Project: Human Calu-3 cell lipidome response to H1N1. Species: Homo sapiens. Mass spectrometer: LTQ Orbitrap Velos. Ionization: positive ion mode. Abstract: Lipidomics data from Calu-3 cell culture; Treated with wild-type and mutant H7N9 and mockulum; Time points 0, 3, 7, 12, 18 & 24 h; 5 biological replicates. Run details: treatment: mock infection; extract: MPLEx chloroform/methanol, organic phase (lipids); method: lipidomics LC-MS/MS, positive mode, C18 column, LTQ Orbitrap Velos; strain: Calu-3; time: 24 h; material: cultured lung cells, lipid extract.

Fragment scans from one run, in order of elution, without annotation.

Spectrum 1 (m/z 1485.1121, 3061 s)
```text
685.6500  2.1
703.6215  55.2
704.6359  10.3
705.7278  1.8
717.6791  3.9
780.6337  11.7
781.6215  19.7
782.6141  82.6
783.5563  1.1
795.8192  3.0
796.7505  7.2
885.8682  2.3
886.7242  1.7
906.7208  1.2
963.6503  12.3
964.6846  24.4
965.6554  100.0
966.5518  2.0
1426.1758  1.3
```

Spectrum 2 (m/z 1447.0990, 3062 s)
```text
367.1677  1.8
685.6981  1.9
690.8245  2.8
703.6080  54.5
704.8337  1.9
705.7036  6.2
717.6608  5.7
728.8719  3.2
742.4692  2.8
743.4889  12.9
744.6838  93.4
757.5260  2.2
758.5719  2.8
782.5405  7.0
788.7507  1.1
829.9117  2.5
909.6111  1.5
927.6458  100.0
928.7565  8.3
1295.6974  1.3
1307.0071  11.3
1387.8413  1.8
1429.2434  4.5
```

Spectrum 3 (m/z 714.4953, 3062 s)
```text
93.0687  4.3
95.0844  15.3
97.1000  5.6
107.0841  4.9
109.0998  10.1
111.1154  3.4
121.0996  10.1
123.1153  9.3
124.9983  1.9
133.0994  2.6
135.1150  11.2
137.1306  5.7
147.1148  2.3
149.1304  5.7
153.1250  2.2
161.1302  2.4
163.1460  3.4
175.1457  2.9
184.0707  85.8
219.2075  4.1
237.2181  12.4
245.2231  2.3
263.2333  9.1
280.2599  2.6
306.2752  5.4
311.2540  4.5
337.2685  3.8
573.4799  100.0
```

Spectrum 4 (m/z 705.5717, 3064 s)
```text
124.9982  2.7
184.0708  100.0
185.0743  26.3
186.0750  12.2
```

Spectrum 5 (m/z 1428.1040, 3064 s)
```text
146.9796  8.5
184.0703  1.4
198.0861  2.9
502.4908  1.4
520.4992  2.1
542.4828  94.9
666.4734  100.0
725.5459  23.9
```

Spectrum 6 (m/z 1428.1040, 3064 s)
```text
542.5623  15.6
666.5156  33.1
717.6241  2.5
725.5671  100.0
726.5930  1.8
908.7152  1.1
```

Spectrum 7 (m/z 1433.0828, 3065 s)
```text
667.5871  1.1
669.7103  1.2
685.7217  1.5
703.6098  55.3
717.7170  2.2
726.7767  1.7
727.7186  2.7
728.6025  2.7
729.7922  1.9
730.6052  72.7
731.3610  2.4
744.6541  8.8
833.7603  1.4
854.6316  1.2
886.8376  1.4
913.6313  100.0
1081.8169  1.0
1374.1742  1.6
```

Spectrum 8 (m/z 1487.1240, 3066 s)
```text
685.6416  1.3
686.6498  1.4
703.6565  41.5
704.6521  40.0
705.6404  10.0
717.6311  1.8
718.7275  2.4
730.6542  1.9
756.6547  1.6
782.6064  54.4
783.6300  70.5
784.6213  18.5
796.6664  6.8
797.6699  7.9
798.7511  1.6
885.8286  1.2
886.8135  2.0
887.8560  1.8
907.6256  1.4
965.7087  59.5
966.7010  100.0
967.7032  26.9
1427.1642  1.7
1428.1431  1.1
```

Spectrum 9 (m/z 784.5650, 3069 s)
```text
184.0124  100.0
185.0883  25.2
186.0691  11.3
207.9706  1.5
436.3558  1.6
437.3922  2.4
503.1073  1.3
521.7220  3.2
522.4547  3.3
599.4365  2.5
643.5535  2.6
665.5194  1.6
686.7914  1.3
697.5544  4.8
727.5691  1.9
728.4542  3.4
766.5216  1.3
769.4547  2.2
```

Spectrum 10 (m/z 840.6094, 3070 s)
```text
184.0615  99.9
234.1752  25.1
342.7793  17.3
420.4376  36.7
464.5684  13.4
502.5901  39.5
510.4402  18.6
527.2899  52.9
543.2053  57.4
642.2484  24.5
655.7070  67.8
657.4471  100.0
699.7330  91.1
701.6501  9.8
702.4668  28.6
722.8481  25.3
766.5491  29.5
781.5708  52.8
805.2572  42.8
808.7155  71.8
822.7786  68.7
```

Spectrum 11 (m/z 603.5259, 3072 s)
```text
93.0687  12.0
95.0843  77.4
97.0635  8.7
97.1000  25.8
107.0841  11.0
109.0998  51.0
111.1154  14.9
121.0996  28.7
123.1152  26.9
133.0992  9.9
135.1149  21.9
137.1306  13.0
147.1149  6.2
149.1303  9.9
161.1302  10.5
163.1456  7.0
165.1611  5.4
175.1458  6.9
179.1769  5.2
245.2230  5.4
247.2381  7.8
265.2484  17.9
267.2646  6.4
313.2695  18.4
339.2839  5.1
341.3003  60.1
395.3101  7.5
603.5256  100.0
```

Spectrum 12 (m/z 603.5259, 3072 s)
```text
135.0403  2.2
151.0881  1.0
153.1298  1.0
161.1176  1.0
163.1225  1.9
165.1903  1.5
177.1792  1.1
191.1590  1.0
245.1830  4.8
247.2084  7.2
263.3092  3.3
265.2415  33.6
267.2545  2.8
273.2670  2.2
313.2588  27.9
319.2892  3.4
321.3217  8.4
323.2645  1.2
339.3351  4.6
341.2997  100.0
395.4518  1.6
511.6721  1.4
529.6409  8.1
547.5685  1.8
```

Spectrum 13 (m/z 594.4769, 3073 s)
```text
104.1058  100.0
124.9982  4.0
184.0707  19.6
594.4774  31.0
```

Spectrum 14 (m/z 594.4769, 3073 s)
```text
123.1340  32.4
131.0793  17.6
162.0671  20.2
173.1030  34.5
184.0404  29.2
248.2719  34.2
255.1288  29.6
265.1630  73.6
266.2121  17.9
267.3291  53.5
280.1159  24.4
281.2391  38.0
303.2924  53.6
312.1344  36.8
467.3772  100.0
504.4194  52.9
519.5649  85.1
535.4872  45.4
536.4536  38.0
537.8234  30.6
570.3001  63.5
576.5604  78.3
```

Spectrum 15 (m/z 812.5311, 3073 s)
```text
93.0690  3.2
95.0835  2.6
119.0840  4.1
124.9988  3.6
133.0405  2.0
164.8226  2.1
184.0704  100.0
185.0745  5.4
200.1381  1.9
203.1769  3.3
207.9950  11.3
300.0377  2.7
318.9363  2.4
341.3001  26.3
351.1988  2.1
395.3040  3.6
469.3717  2.2
511.0437  2.3
627.5237  18.2
667.9857  2.3
714.4656  3.2
734.3263  2.4
744.6554  2.0
```

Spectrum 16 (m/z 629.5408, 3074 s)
```text
91.0531  7.2
93.0687  19.5
95.0843  82.4
97.0637  6.7
97.1000  27.3
105.0685  6.1
107.0841  20.0
109.0998  57.2
111.1154  11.5
119.0839  8.1
121.0995  39.1
123.1152  25.6
133.0993  10.4
135.1149  32.8
137.1306  10.0
147.1149  8.1
149.1303  17.2
151.1459  7.5
161.1302  8.4
163.1459  9.1
175.1457  7.3
177.1614  6.3
247.2382  9.9
265.2488  17.4
273.2538  7.1
291.2634  8.4
339.2845  27.1
629.5410  100.0
```

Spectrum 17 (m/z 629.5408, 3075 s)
```text
135.0377  2.6
159.0859  1.7
161.1324  2.4
163.1209  1.9
175.1098  3.4
177.1602  2.2
191.2337  2.2
201.2045  1.8
247.2700  4.2
263.2538  1.7
265.2272  12.4
271.2789  1.9
273.2333  9.8
289.1952  3.2
291.2556  11.4
321.3239  3.7
339.2946  100.0
341.2989  9.7
342.2907  13.2
343.3525  10.2
345.2866  7.8
347.3880  19.0
367.4161  1.8
373.2942  3.5
393.4214  2.2
537.5856  3.7
555.5224  7.5
573.6121  2.0
```

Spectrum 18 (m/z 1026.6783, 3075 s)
```text
92.0075  3.4
213.0920  3.2
224.7581  3.3
256.2598  8.0
266.2804  10.7
274.9875  3.1
284.2908  21.2
302.2984  11.4
387.0505  3.4
522.5161  100.0
540.5264  15.7
588.4963  3.2
613.5239  3.1
703.5413  5.1
895.9069  3.4
```

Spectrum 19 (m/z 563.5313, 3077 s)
```text
95.0843  54.1
97.0999  100.0
107.0841  5.9
109.0998  47.3
111.1153  47.9
121.0994  22.9
123.1149  18.5
125.1307  8.8
135.1148  25.6
137.1310  14.5
149.1300  19.6
163.1457  6.6
182.1501  4.6
208.0198  5.8
247.2387  14.8
265.2484  32.3
286.3131  5.1
317.7963  5.1
323.2896  20.2
394.0424  5.5
429.0110  5.8
563.5325  45.1
```

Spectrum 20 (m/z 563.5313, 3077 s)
```text
123.1482  9.6
125.1604  5.2
135.0986  5.5
139.1213  5.0
141.1673  18.0
151.1266  13.6
155.1903  24.4
167.1904  5.0
169.1851  21.7
179.1800  5.3
191.2297  4.8
225.2334  45.2
247.2933  13.3
263.2532  46.8
265.2839  23.2
281.2921  100.0
289.2462  15.2
297.3087  6.6
307.2708  57.4
321.3026  10.9
323.4011  32.9
339.3948  13.2
477.1911  6.4
507.3893  9.6
531.2890  5.3
545.1766  12.8
546.4335  5.1
554.6548  6.9
```

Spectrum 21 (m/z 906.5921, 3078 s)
```text
281.0917  17.8
341.1337  17.7
355.1533  41.1
388.0056  27.3
429.1342  38.8
459.0967  22.1
502.3979  18.1
503.5857  10.5
547.5643  11.8
554.2111  10.1
567.3750  14.8
579.7247  30.4
594.0466  12.7
604.2753  11.4
721.6418  24.5
723.6891  27.0
760.6210  21.2
765.8101  16.7
768.9697  24.0
778.4674  12.7
829.7947  11.3
835.0443  13.2
846.6750  46.9
847.6357  100.0
848.5336  62.6
868.5876  19.3
888.5720  59.0
890.0553  10.0
```

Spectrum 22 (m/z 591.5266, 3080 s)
```text
93.0687  5.0
95.0844  46.0
97.1000  22.9
107.0842  4.7
109.0998  31.7
111.0793  1.4
111.1154  11.2
121.0996  17.7
123.1152  16.3
125.1308  1.6
135.1150  17.8
137.1307  7.5
149.1303  8.9
151.1458  4.4
153.1249  3.1
163.1462  2.8
165.1615  3.4
167.1405  1.3
179.1767  1.5
233.2235  2.2
235.2395  1.6
247.2379  5.4
251.2340  3.6
253.2495  5.8
265.2488  13.9
267.2663  1.6
279.2649  1.4
591.5257  100.0
```

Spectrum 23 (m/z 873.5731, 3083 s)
```text
95.0844  5.8
106.8861  5.8
120.9278  4.7
184.0703  91.3
185.0751  7.1
229.1183  5.2
237.8300  5.3
283.0151  100.0
300.0197  6.5
543.9911  5.4
561.4639  5.6
591.5175  17.5
646.1373  6.8
788.1571  5.6
```

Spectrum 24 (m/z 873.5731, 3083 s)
```text
200.9516  2.9
282.9735  58.2
361.3423  8.4
396.2015  4.7
409.3356  4.6
531.8788  11.5
591.6305  25.0
612.5120  5.1
613.6863  85.1
614.7288  6.7
631.8223  4.0
674.7150  5.8
690.7076  100.0
691.9919  15.5
753.5404  2.0
775.7535  3.4
780.9147  4.6
789.6781  6.1
811.2196  9.0
814.6978  8.7
829.7871  6.0
855.6016  18.8
```

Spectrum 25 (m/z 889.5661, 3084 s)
```text
185.2193  8.4
238.9496  3.8
322.2531  7.3
340.1914  9.8
453.2840  3.4
475.0889  5.2
513.3967  6.9
575.7921  7.1
594.4884  20.5
603.6228  16.6
607.4171  6.1
629.6838  100.0
634.6841  24.3
647.5359  5.3
687.0927  13.9
704.6910  12.6
720.7219  8.3
808.7058  11.1
812.4718  10.0
815.6711  5.1
823.8201  11.7
829.6367  12.3
844.7782  14.1
857.5789  11.7
871.7501  68.6
```

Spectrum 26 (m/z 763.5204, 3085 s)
```text
95.0845  3.6
109.0996  5.6
121.0995  2.5
123.1148  2.9
135.1148  2.9
137.1318  1.6
155.0090  1.8
171.8981  1.6
184.0705  100.0
185.0739  15.2
221.7652  1.8
233.2548  1.6
237.2166  2.3
325.1548  3.8
330.0837  2.2
345.1782  3.1
359.4016  1.7
401.1838  1.5
406.8691  2.0
419.8163  1.8
577.5093  6.8
578.5137  65.7
609.9769  1.9
665.4463  44.9
```

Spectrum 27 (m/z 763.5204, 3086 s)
```text
184.0069  2.5
577.5946  11.2
578.5722  100.0
579.2410  3.5
622.5288  1.1
665.5029  15.6
```

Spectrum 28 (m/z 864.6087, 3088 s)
```text
184.1429  32.9
285.3563  13.3
317.1347  12.7
333.3582  11.1
449.3642  13.5
502.1672  25.6
540.5919  32.9
548.4635  26.7
559.5741  12.4
570.9314  27.9
584.8082  13.7
598.4757  19.8
677.5457  13.1
679.5631  20.2
702.5878  9.6
717.7509  8.5
734.1989  7.6
737.6198  9.0
741.3794  13.5
744.1674  37.5
778.8394  17.6
779.7891  17.3
802.5920  9.0
821.4717  11.1
823.0431  21.1
832.6047  31.1
847.0132  100.0
847.7321  12.9
```

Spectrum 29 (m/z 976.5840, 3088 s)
```text
261.8197  21.0
270.2586  29.6
342.0016  14.2
362.0319  30.7
480.9443  16.3
507.8631  26.1
530.8710  14.7
552.4530  48.2
588.7761  46.1
629.7395  63.6
632.9942  17.4
693.6697  17.9
711.6331  62.7
715.6818  32.7
732.9629  41.0
759.6945  68.7
782.2928  46.6
783.7095  16.6
793.1476  33.5
795.6974  45.5
811.6366  58.5
830.9817  47.9
834.3545  19.6
870.3826  14.2
911.9698  52.5
916.9746  22.2
957.7571  46.8
958.8191  100.0
```

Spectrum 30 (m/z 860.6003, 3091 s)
```text
109.0155  4.4
143.9208  4.5
162.8220  3.7
184.0705  100.0
185.0733  11.8
207.9952  25.5
262.0475  24.5
283.0134  6.4
295.3613  4.1
299.9627  4.4
356.1526  4.7
389.7276  4.5
393.4743  4.6
506.4220  5.4
607.2503  5.0
667.9738  4.5
677.5336  4.8
801.6691  4.9
```

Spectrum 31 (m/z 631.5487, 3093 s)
```text
91.0531  24.0
93.0688  58.3
94.0721  24.4
95.0844  100.0
96.0877  37.3
97.1001  34.9
98.1030  10.0
105.0685  14.6
107.0842  43.4
108.0874  16.0
109.0999  58.7
110.1033  22.0
111.1156  10.3
119.0840  12.6
121.0997  48.3
122.1030  23.0
123.1153  23.5
124.1187  10.0
131.0839  9.1
133.0990  8.2
135.1151  28.1
136.1186  10.1
137.1306  11.0
145.0991  10.2
149.1294  7.3
163.1461  23.0
164.1493  16.0
631.5482  83.4
```

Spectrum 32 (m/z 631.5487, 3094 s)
```text
145.1068  5.6
162.2047  5.4
163.2010  6.3
175.1679  7.1
189.1709  5.5
191.2122  5.4
267.2314  6.8
268.3151  11.5
271.2873  5.6
272.2390  8.2
273.2670  9.4
274.1910  8.9
275.3103  6.4
289.2859  10.8
290.3401  11.6
291.2367  8.3
328.3344  7.9
339.2633  51.8
340.2840  100.0
341.2998  76.7
342.2701  9.0
343.3676  5.6
345.3406  22.3
346.2694  60.6
347.3568  42.2
557.6581  9.7
575.6696  8.3
613.4838  6.9
```

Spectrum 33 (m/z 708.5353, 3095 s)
```text
184.0083  100.0
185.0228  29.3
186.0294  11.9
```

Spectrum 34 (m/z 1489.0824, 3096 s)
```text
705.9942  4.4
706.6255  78.1
707.5796  27.3
720.5902  11.1
721.6140  3.8
744.6067  2.8
745.7081  1.2
782.6422  100.0
783.6262  42.9
784.6299  3.4
785.6296  1.2
791.6965  1.3
796.6247  13.1
797.6469  6.1
889.6449  4.5
890.6548  1.9
965.7010  5.7
966.7122  3.9
967.6844  3.4
968.7220  2.5
1429.1086  3.6
1430.1467  3.7
```

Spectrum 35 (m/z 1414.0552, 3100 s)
```text
706.6752  88.9
707.6086  100.0
708.5834  28.8
720.6158  12.2
721.6410  15.2
722.6445  4.1
792.7345  1.3
889.6660  5.1
890.6628  7.4
891.6689  2.5
1354.0995  4.0
1355.0760  3.0
```

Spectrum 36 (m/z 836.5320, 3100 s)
```text
91.0533  6.7
93.0686  4.6
95.0844  7.6
104.1049  2.7
105.0686  4.7
109.0997  5.6
117.0682  5.1
119.0842  4.2
121.0998  4.3
124.9977  2.7
131.0840  5.2
133.0982  3.2
145.0993  2.9
159.1139  2.4
161.1312  2.4
184.0706  100.0
185.0732  2.6
207.9953  5.6
210.2128  2.3
213.1589  2.8
288.1693  2.3
341.2112  2.0
341.3006  15.7
398.2684  3.6
408.9926  2.2
410.3136  3.7
651.5245  52.8
802.4606  2.5
```

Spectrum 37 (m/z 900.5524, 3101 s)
```text
225.0567  1.1
264.2203  1.9
283.0223  5.4
339.3418  2.2
395.3235  1.2
401.3870  1.1
504.4197  3.4
530.2688  1.1
558.4419  1.1
562.5533  2.6
591.4421  1.1
618.6603  4.3
639.6218  2.9
640.7097  18.3
660.3577  1.1
706.5231  100.0
715.7159  3.9
716.6355  1.8
757.3679  1.5
783.5260  2.1
864.7638  1.1
868.5963  11.0
882.4591  6.3
883.5482  1.1
884.2704  2.7
884.9629  2.3
```

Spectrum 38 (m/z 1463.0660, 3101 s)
```text
706.5630  83.8
707.5634  23.8
720.5872  13.9
721.6774  3.6
756.5682  100.0
757.5776  30.5
758.5712  1.8
770.5867  15.4
771.5830  5.2
791.5345  1.1
889.5818  5.3
890.6881  1.5
939.6216  5.2
940.6531  2.4
1403.0334  5.0
1404.0587  2.7
```

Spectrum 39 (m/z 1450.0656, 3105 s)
```text
523.6511  1.3
665.8757  1.4
691.8996  3.9
702.7097  2.5
703.7320  2.2
704.5406  2.1
705.6279  3.6
706.5859  97.5
709.5967  2.6
717.7657  2.0
720.5798  12.5
731.7195  2.5
733.6112  1.3
744.0925  6.9
744.7545  100.0
745.7491  5.4
746.8508  4.6
757.6622  3.4
758.7042  15.0
772.6703  1.7
791.6675  3.0
889.5585  6.1
927.8676  3.3
928.7490  7.8
929.6492  3.7
943.0125  2.5
1431.1626  1.5
1432.7504  2.2
```

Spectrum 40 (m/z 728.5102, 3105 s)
```text
146.9798  100.0
184.0708  46.6
413.2014  2.2
441.2318  2.9
450.2917  1.1
472.2740  1.1
478.3226  1.1
500.3041  1.2
523.4650  47.6
544.4903  1.0
545.4462  88.0
668.4779  1.4
669.4378  69.5
728.5095  45.6
```

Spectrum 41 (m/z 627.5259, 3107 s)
```text
91.0531  13.5
93.0687  9.0
95.0843  27.4
97.1000  7.9
105.0685  11.7
107.0842  7.6
109.0997  15.8
111.1154  4.9
117.0683  5.4
119.0839  16.1
121.0995  8.7
123.1152  8.9
131.0837  6.9
133.0992  14.4
137.1305  3.7
143.0835  3.0
145.0991  4.8
147.1146  6.9
157.0988  4.1
161.1301  3.4
171.1143  4.7
175.1454  3.9
203.1764  18.5
267.2643  6.1
269.2229  5.2
341.3003  100.0
395.3099  10.3
627.5250  58.9
```

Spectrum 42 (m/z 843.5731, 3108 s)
```text
91.9646  4.4
159.0746  6.3
174.8998  5.5
184.0703  100.0
185.0746  15.6
186.0753  14.2
195.2285  4.7
219.7956  7.0
223.2226  4.4
286.7285  6.1
486.9641  5.2
487.0106  4.1
641.4124  5.0
641.7774  5.6
666.0270  6.0
784.6335  6.9
```

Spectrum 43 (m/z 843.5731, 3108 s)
```text
184.1360  7.6
385.4485  28.0
406.2755  34.5
476.3126  32.3
490.7208  30.8
503.4163  39.4
505.3042  27.7
549.4120  38.5
554.3197  32.1
563.4478  46.2
567.4520  19.1
592.4064  23.8
596.8168  6.7
605.7131  35.0
621.5874  6.7
637.2302  41.8
658.6915  18.2
662.3870  30.3
669.4143  27.1
748.4314  24.8
761.5835  17.0
776.3842  21.1
787.5574  19.2
825.7823  100.0
828.0973  14.7
834.5585  53.0
```

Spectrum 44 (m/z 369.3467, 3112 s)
```text
95.0843  6.3
97.1000  2.9
109.0998  7.9
111.1154  2.7
121.0996  3.5
123.1152  4.8
133.0994  3.2
135.1149  12.8
147.1147  15.7
149.1303  7.2
161.1302  16.1
163.1458  4.0
175.1456  7.5
189.1611  5.7
201.1609  2.7
203.1765  4.8
215.1763  5.9
217.1921  2.7
219.2074  2.7
229.1917  4.1
233.2231  5.4
243.2072  7.2
247.2385  3.3
257.2228  4.9
259.2384  6.6
273.2541  3.8
287.2692  5.2
369.3464  100.0
```

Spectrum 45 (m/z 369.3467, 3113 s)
```text
135.0923  46.7
147.0977  42.5
149.0930  34.9
161.0892  60.3
163.1067  15.6
165.1104  13.0
175.1163  31.4
179.1479  17.2
189.1490  47.0
201.1620  11.7
203.1743  57.2
205.1487  24.6
215.2000  36.0
217.1708  26.0
219.1817  34.1
229.1685  33.6
233.2017  71.4
243.1869  100.0
245.1854  18.8
247.2222  29.0
257.2043  62.6
259.2119  52.4
271.2025  15.1
273.2044  46.8
285.2918  23.6
287.2379  79.5
299.3268  11.3
313.2793  23.4
```

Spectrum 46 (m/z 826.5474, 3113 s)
```text
95.0839  2.7
120.9645  100.0
184.0705  74.7
194.9996  15.0
222.0101  30.0
223.0143  7.3
232.1245  2.6
324.1768  2.3
326.3276  2.4
339.2845  79.1
340.2880  61.8
352.9104  2.7
361.2682  8.3
362.2708  6.9
367.3155  66.7
368.3186  68.7
389.2952  4.9
390.2995  6.5
400.8672  2.4
455.0387  2.5
459.2413  44.0
460.2451  35.5
487.2719  34.5
487.5444  2.6
488.2760  36.5
627.5312  4.2
679.7188  2.4
706.5265  4.0
```

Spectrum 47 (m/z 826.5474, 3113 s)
```text
361.2197  3.2
368.1462  18.1
456.7643  4.4
459.2440  29.0
460.2497  100.0
486.2043  7.2
487.2922  22.6
488.3373  82.8
489.0013  10.5
561.3850  9.3
603.7350  4.6
605.7218  9.9
627.9075  3.1
641.4449  12.1
658.2892  8.5
766.5608  11.1
768.5704  13.3
799.3060  4.2
802.1415  9.3
809.3833  21.3
816.6393  3.9
```

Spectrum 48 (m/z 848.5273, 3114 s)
```text
102.0537  1.4
120.9646  17.7
124.0353  6.5
222.0107  100.0
341.3004  4.8
443.2467  1.5
463.2145  1.6
627.5256  5.9
649.5079  16.1
747.4814  1.2
```

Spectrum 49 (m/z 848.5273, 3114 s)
```text
221.9606  100.0
341.4230  1.2
562.2551  1.2
564.2647  1.8
627.6376  15.5
649.5584  74.0
650.3959  1.1
747.5591  84.1
748.2383  1.3
816.6658  1.2
```

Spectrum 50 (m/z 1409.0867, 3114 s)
```text
685.6194  1.5
702.9766  2.5
703.6279  66.8
704.3307  1.1
705.5254  1.1
706.5427  75.9
707.4757  1.3
717.6278  3.1
720.6376  6.8
809.6963  1.1
830.6334  1.5
889.5972  100.0
890.7159  1.5
```

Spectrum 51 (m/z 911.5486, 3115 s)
```text
264.9964  1.2
282.9838  52.1
627.3488  2.0
629.5988  22.1
650.6128  1.6
651.5741  100.0
669.5920  5.4
```
